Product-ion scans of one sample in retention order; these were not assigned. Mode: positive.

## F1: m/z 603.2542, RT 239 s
{"peak_list": [[91.057,33],[160.987,33],[163.069,40],[225.119,32],[261.108,274],[262.110,44],[295.102,31],[351.231,36],[365.134,999],[365.197,55],[366.138,321],[367.100,42],[367.133,82],[367.203,34],[368.206,33],[460.157,31]]}

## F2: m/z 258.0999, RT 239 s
{"peak_list": [[105.033,463],[106.036,42],[163.075,999],[164.079,142],[239.127,326],[240.131,126],[258.100,170]]}

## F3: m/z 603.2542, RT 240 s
{"peak_list": [[119.085,41],[135.115,38],[143.111,38],[177.055,31],[180.111,32],[203.087,34],[223.134,64],[231.122,33],[237.121,33],[243.103,36],[261.109,288],[262.112,57],[287.089,33],[299.155,33],[307.113,45],[321.681,37],[337.095,39],[361.227,38],[365.134,999],[365.192,104],[366.138,295],[367.138,64],[367.209,66],[385.125,45],[387.148,39],[393.149,38],[395.000,47],[419.124,32],[433.186,43],[434.726,32],[435.285,33],[452.255,36],[551.315,43],[567.494,36],[571.361,43],[601.306,47]]}

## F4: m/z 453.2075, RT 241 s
{"peak_list": [[111.043,86],[111.076,51],[121.098,66],[131.066,55],[135.117,59],[147.087,59],[155.070,143],[183.068,64],[192.111,57],[205.164,55],[209.077,68],[221.125,55],[230.086,77],[235.004,53],[243.122,57],[266.090,75],[270.117,68],[275.120,59],[291.152,66],[295.142,55],[308.162,55],[335.182,90],[337.196,55],[358.192,68],[393.222,125],[414.254,59],[415.257,73],[421.221,77],[432.254,53],[433.201,436],[434.210,218],[435.223,57],[445.201,53],[450.219,79],[451.261,334],[453.209,999]]}

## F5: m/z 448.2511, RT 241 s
{"peak_list": [[95.048,46],[105.071,46],[111.045,59],[113.056,44],[123.078,80],[127.076,65],[141.086,60],[143.105,93],[155.070,312],[171.103,64],[189.110,78],[217.100,44],[225.107,60],[227.126,300],[228.131,60],[241.104,60],[243.121,331],[244.128,69],[245.138,142],[261.109,69],[335.184,51],[337.186,62],[370.185,51],[371.211,70],[389.187,47],[393.264,85],[394.262,64],[411.275,78],[413.214,553],[413.290,70],[414.221,106],[429.241,70],[431.260,67],[433.205,999],[434.210,104],[446.249,64]]}

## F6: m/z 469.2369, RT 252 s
{"peak_list": [[98.031,77],[105.067,80],[121.096,80],[123.045,142],[125.055,80],[135.082,106],[137.055,80],[145.099,164],[151.111,91],[183.108,171],[184.084,87],[193.088,80],[199.121,87],[204.137,84],[205.164,80],[221.152,87],[233.045,84],[239.106,80],[243.072,98],[261.104,310],[267.160,91],[269.136,84],[294.167,80],[304.144,80],[309.170,80],[340.135,95],[353.269,80],[354.170,87],[368.095,95],[417.266,80],[437.225,98],[449.260,113],[458.262,80],[467.230,179],[467.262,204],[469.237,999]]}

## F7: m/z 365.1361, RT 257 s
{"peak_list": [[91.993,26],[107.049,47],[119.085,29],[139.112,40],[148.121,28],[151.070,27],[165.123,28],[171.114,35],[181.043,27],[183.103,27],[189.111,27],[193.057,32],[194.128,33],[195.087,27],[203.110,29],[209.111,52],[213.104,27],[222.119,27],[223.095,26],[225.146,28],[227.125,28],[235.132,26],[243.099,54],[251.129,28],[261.110,28],[267.155,28],[274.180,29],[295.223,27],[298.158,33],[309.220,27],[331.189,29],[343.115,27],[347.215,28],[349.259,29],[363.167,56],[365.135,999]]}

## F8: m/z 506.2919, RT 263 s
{"peak_list": [[93.079,85],[94.074,91],[95.082,74],[97.106,88],[105.070,124],[109.098,91],[111.043,147],[121.100,124],[151.073,77],[153.126,183],[163.109,121],[181.119,112],[209.117,133],[217.120,77],[227.127,769],[228.135,124],[237.109,77],[245.139,197],[265.180,100],[267.156,82],[283.152,286],[287.146,80],[299.134,88],[301.161,227],[405.312,77],[453.248,905],[454.253,165],[471.259,999],[472.263,304],[473.255,103],[478.244,91],[485.280,88],[491.304,85],[503.288,159],[503.361,97],[504.319,115]]}

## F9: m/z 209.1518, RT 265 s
{"peak_list": [[95.049,268],[97.100,211],[99.045,179],[105.005,187],[105.032,211],[108.054,187],[109.065,219],[111.043,885],[112.048,341],[115.054,366],[122.070,211],[123.044,300],[125.061,195],[125.102,195],[127.042,195],[133.022,195],[133.102,585],[137.094,309],[139.022,195],[147.079,227],[147.116,187],[149.060,999],[149.133,211],[151.114,349],[158.110,195],[163.150,195],[165.128,366],[169.079,187],[175.117,235],[178.094,211],[187.082,187],[189.126,447],[192.186,195],[193.123,536],[207.137,503],[209.155,471]]}

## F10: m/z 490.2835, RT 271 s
{"peak_list": [[103.020,205],[123.080,105],[145.109,101],[147.046,170],[156.097,101],[159.114,97],[162.097,97],[163.043,97],[165.057,197],[189.099,159],[190.117,108],[191.073,225],[212.156,97],[217.126,97],[227.128,484],[228.132,178],[230.143,97],[233.118,147],[235.097,159],[245.134,155],[261.109,132],[271.163,108],[277.141,143],[279.201,101],[285.111,97],[299.149,178],[321.168,116],[365.197,999],[366.202,159],[367.197,132],[373.201,132],[435.235,120],[453.245,101],[455.258,101],[469.239,337],[470.248,360]]}

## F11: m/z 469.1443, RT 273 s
{"peak_list": [[105.035,24],[124.079,24],[130.051,24],[131.084,29],[135.074,24],[139.076,29],[149.022,25],[155.144,27],[157.079,24],[173.096,26],[181.067,24],[203.103,36],[203.141,25],[207.099,25],[214.074,30],[225.104,29],[233.076,41],[243.120,27],[245.136,42],[257.141,27],[261.106,51],[279.155,43],[279.230,26],[292.205,25],[362.119,32],[367.190,25],[368.164,33],[372.165,26],[433.256,34],[435.267,54],[436.275,26],[453.244,30],[455.253,45],[466.248,154],[467.257,64],[469.146,999]]}

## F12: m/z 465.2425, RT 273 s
{"peak_list": [[105.031,62],[109.066,60],[121.019,57],[122.082,156],[149.022,101],[149.059,112],[150.065,99],[152.116,57],[159.114,57],[184.108,67],[189.149,62],[193.089,57],[199.123,57],[209.161,60],[212.139,60],[227.074,75],[237.071,106],[247.087,60],[287.112,62],[293.130,78],[293.208,60],[301.107,65],[307.081,62],[315.270,75],[349.107,60],[371.186,73],[403.724,65],[408.235,93],[411.247,60],[427.262,80],[429.248,176],[431.277,80],[449.251,60],[451.266,91],[463.261,179],[465.245,999]]}

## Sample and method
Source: Homo sapiens
Acquired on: maXis
Study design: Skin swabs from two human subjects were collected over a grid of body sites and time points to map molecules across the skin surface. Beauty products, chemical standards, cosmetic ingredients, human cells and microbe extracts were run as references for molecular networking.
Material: skin swab
Dataset: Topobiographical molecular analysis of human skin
